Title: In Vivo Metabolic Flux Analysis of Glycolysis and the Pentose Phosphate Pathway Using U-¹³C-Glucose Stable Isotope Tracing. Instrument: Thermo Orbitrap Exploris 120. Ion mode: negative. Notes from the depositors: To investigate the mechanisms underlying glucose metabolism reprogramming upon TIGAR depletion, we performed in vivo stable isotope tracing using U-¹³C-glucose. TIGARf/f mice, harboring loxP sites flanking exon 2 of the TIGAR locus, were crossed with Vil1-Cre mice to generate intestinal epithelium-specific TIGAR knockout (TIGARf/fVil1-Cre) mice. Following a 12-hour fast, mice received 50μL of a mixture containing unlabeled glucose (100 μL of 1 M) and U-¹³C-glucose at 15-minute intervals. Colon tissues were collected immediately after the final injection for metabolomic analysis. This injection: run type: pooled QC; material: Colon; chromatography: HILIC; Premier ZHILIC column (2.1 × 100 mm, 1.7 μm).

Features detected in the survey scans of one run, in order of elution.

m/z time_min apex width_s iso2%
280.0356 6.03 5.6e5 4 -
646.1673 6.03 4.8e5 4 -
195.0509 6.03 3.8e5 4 -
72.9931 6.03 3.5e5 5 -
284.9816 6.03 2.3e5 5 -
829.2334 6.03 2.3e5 4 -
664.1316 6.03 1.7e5 4 47
89.0244 6.04 1.5e6 7 -
536.0686 6.04 4.1e5 2 -
791.2780 6.04 3.7e5 4 -
482.0635 6.04 2.9e5 4 -
238.9688 6.05 1.9e5 15 -
120.0316 6.06 1.8e6 3 -
116.9285 6.06 1.7e6 11 -
122.9853 6.06 2.7e5 5 -
481.0655 6.06 2.7e5 4 -
135.0424 6.06 2.5e5 2 -
480.1558 6.06 2.8e5 3 -
87.0087 6.08 6.5e5 2 -
133.0266 6.08 1.9e5 2 -
280.0261 6.09 3.5e5 3 -
561.0589 6.09 2.0e5 2 -
259.8393 6.09 1.7e6 2 -
196.8853 6.09 1.4e6 2 -
196.9232 6.09 1.4e6 2 -
377.9932 6.09 9.9e5 2 -
179.8825 6.09 6.6e5 2 -
98.9643 6.09 5.6e5 2 -
97.9594 6.09 5.6e5 2 -
540.0553 6.09 4.6e5 3 -
176.9169 6.09 3.8e5 2 -
213.8987 6.09 3.2e5 3 -
216.9094 6.09 2.7e5 2 -
79.9573 6.09 2.4e5 2 -
195.9268 6.09 2.3e5 2 -
196.9316 6.09 2.2e5 2 -
115.0037 6.10 1.8e6 2 -
197.8854 6.10 2.2e5 2 -
204.9988 6.10 1.8e5 4 -
174.9373 6.11 1.2e6 4 -
199.0013 6.11 3.1e5 4 -
358.9476 6.12 1.3e6 2 -
332.0305 6.12 3.3e5 3 -
195.9058 6.12 2.9e5 2 -
519.0523 6.12 2.8e5 3 -
243.0179 6.12 7.5e5 2 -
745.9724 6.12 6.8e5 3 -
178.8842 6.12 6.1e5 2 -
744.9736 6.12 3.9e5 2 -
660.8808 6.12 3.6e5 2 -
771.1410 6.12 2.3e5 1 -
274.8722 6.12 1.9e5 2 -
622.9273 6.13 5.7e5 7 -
329.0279 6.13 5.4e5 2 -
282.9530 6.13 2.5e5 2 -
284.9106 6.13 2.2e5 3 -
712.0254 6.13 2.0e5 5 -
659.8829 6.13 1.8e5 2 -
89.0244 6.14 1.4e6 15 -
689.0543 6.14 8.2e5 5 -
373.1004 6.14 7.2e5 2 -
128.0353 6.14 5.8e5 3 -
422.0876 6.14 4.5e5 2 -
563.4056 6.14 4.0e5 3 -
293.1789 6.14 3.6e5 5 -
442.0172 6.14 2.9e5 2 -
102.0560 6.14 2.6e5 3 -
417.0169 6.14 2.1e5 2 -
211.0011 6.14 2.0e5 4 -
322.9938 6.15 1.6e6 2 -
482.9394 6.15 1.6e6 5 -
280.4503 6.15 1.3e6 6 -
427.8515 6.15 9.6e5 5 -
166.9750 6.15 8.9e5 3 -
161.0217 6.15 4.6e5 5 -
84.9906 6.15 4.6e5 4 -
88.0403 6.15 4.1e5 28 -
815.9048 6.15 4.1e5 5 -
271.4639 6.15 3.0e5 2 -
178.0720 6.15 3.0e5 4 -
545.9673 6.15 2.7e5 3 -
104.0128 6.15 2.4e5 4 -
553.4218 6.15 2.3e5 5 -
117.0206 6.15 2.1e5 6 -
135.0184 6.15 2.1e5 4 -
798.9298 6.15 1.8e6 4 -
265.1478 6.15 1.6e6 4 -
93.0206 6.15 1.5e6 3 -
165.0404 6.15 1.4e6 5 -
528.4587 6.15 1.2e6 4 -
71.0138 6.15 1.1e6 4 -
158.9391 6.15 1.0e6 5 -
547.9451 6.15 8.9e5 3 -
603.9561 6.15 8.2e5 4 -
338.9885 6.15 8.2e5 6 -
607.9245 6.15 7.8e5 3 -
524.9627 6.15 6.4e5 3 -
126.4986 6.15 6.2e5 3 -
535.9487 6.15 5.9e5 4 -
145.0268 6.15 5.6e5 5 -
195.0509 6.15 5.6e5 3 -
408.0114 6.15 5.2e5 3 -
85.0294 6.15 4.9e5 4 -
80.0016 6.15 4.5e5 5 -
135.0299 6.15 4.4e5 5 -
135.0422 6.15 4.2e5 5 -
244.9523 6.15 4.1e5 2 -
262.9630 6.15 4.1e5 3 -
523.9896 6.15 3.8e5 3 -
288.0835 6.15 3.6e5 3 -
144.0315 6.15 3.5e5 3 -
432.9705 6.15 2.6e5 3 -
216.0818 6.15 2.4e5 4 -
619.4913 6.15 2.4e5 4 -
75.0087 6.15 2.3e5 4 -
405.2675 6.15 2.2e5 4 -
609.1292 6.15 2.1e5 4 -
176.9361 6.15 1.9e5 6 -
108.0315 6.15 1.8e5 5 -
87.0087 6.16 1.3e6 4 -
306.0765 6.16 1.1e6 3 -
1034.9531 6.16 9.9e5 3 31
809.9152 6.16 7.7e5 4 -
1012.9828 6.16 7.6e5 3 -
147.0299 6.16 6.4e5 3 -
798.4312 6.16 6.3e5 5 -
346.0555 6.16 4.5e5 4 -
605.9133 6.16 4.5e5 3 -
583.9655 6.16 3.8e5 3 -
158.9224 6.16 3.6e5 2 -
291.0833 6.16 3.6e5 3 -
312.4633 6.16 3.5e5 2 -
441.2031 6.16 3.4e5 4 -
146.0346 6.16 3.3e5 6 -
209.0302 6.16 3.2e5 6 -
119.0237 6.16 3.2e5 5 -
243.0274 6.16 3.2e5 2 -
325.1842 6.16 3.1e5 3 -
1035.4524 6.16 2.8e5 3 -
368.9993 6.16 2.6e5 4 -
250.9757 6.16 2.5e5 4 -
272.4803 6.16 2.4e5 3 -
92.0128 6.16 2.4e5 3 -
158.9262 6.16 2.4e5 3 -
1045.9373 6.16 2.3e5 3 -
126.4959 6.16 2.3e5 4 -
296.8823 6.16 2.2e5 3 -
264.9516 6.16 2.2e5 4 -
118.9985 6.16 2.1e5 5 -
174.9468 6.16 2.0e5 4 -
101.0244 6.16 1.9e5 5 -
311.1683 6.16 1.9e5 5 -
499.9509 6.16 1.9e5 4 -
609.9613 6.16 1.8e5 6 -
201.0709 6.17 1.3e6 4 21
544.9322 6.17 9.4e5 5 -
621.9295 6.17 7.9e5 7 -
800.4302 6.17 7.4e5 4 -
711.0238 6.17 6.7e5 5 -
789.4441 6.17 5.2e5 3 -
466.0020 6.17 4.8e5 4 -
160.0377 6.17 3.8e5 5 -
827.8890 6.17 3.4e5 6 -
339.1998 6.17 3.3e5 4 -
121.0155 6.17 3.2e5 6 -
118.0159 6.17 2.9e5 5 -
136.0264 6.17 2.7e5 3 -
817.4049 6.17 2.7e5 5 -
482.9604 6.17 2.4e5 3 -
205.0352 6.17 2.3e5 4 -
298.0237 6.17 2.2e5 7 -
159.0424 6.17 1.9e5 4 -
447.9908 6.17 1.9e5 4 -
236.0233 6.17 1.9e5 4 -
533.9479 6.17 9.4e5 5 -
481.9418 6.17 9.4e5 6 -
96.0203 6.17 4.0e5 5 -
231.1349 6.17 4.0e5 4 -
792.4423 6.17 4.0e5 4 -
426.8536 6.17 3.8e5 6 -
809.4160 6.17 3.4e5 4 -
800.9316 6.17 3.3e5 3 -
133.0267 6.17 3.2e5 6 -
543.9429 6.17 3.1e5 6 -
254.9816 6.17 2.7e5 2 -
500.9502 6.17 2.7e5 4 -
826.8901 6.18 2.8e5 6 -
478.0869 6.19 2.6e5 3 -
197.8949 6.19 2.3e5 8 -
112.0151 6.19 1.8e5 2 -
196.8948 6.20 1.8e6 8 -
356.9894 6.20 1.1e6 3 -
625.9346 6.20 4.4e5 6 -
336.9998 6.20 3.1e5 3 -
393.4899 6.20 2.4e5 3 -
318.9891 6.20 2.3e5 3 -
787.9882 6.20 2.0e5 2 -
178.8842 6.21 7.9e5 4 -
659.8847 6.21 2.5e5 3 -
822.9362 6.21 2.3e5 2 -
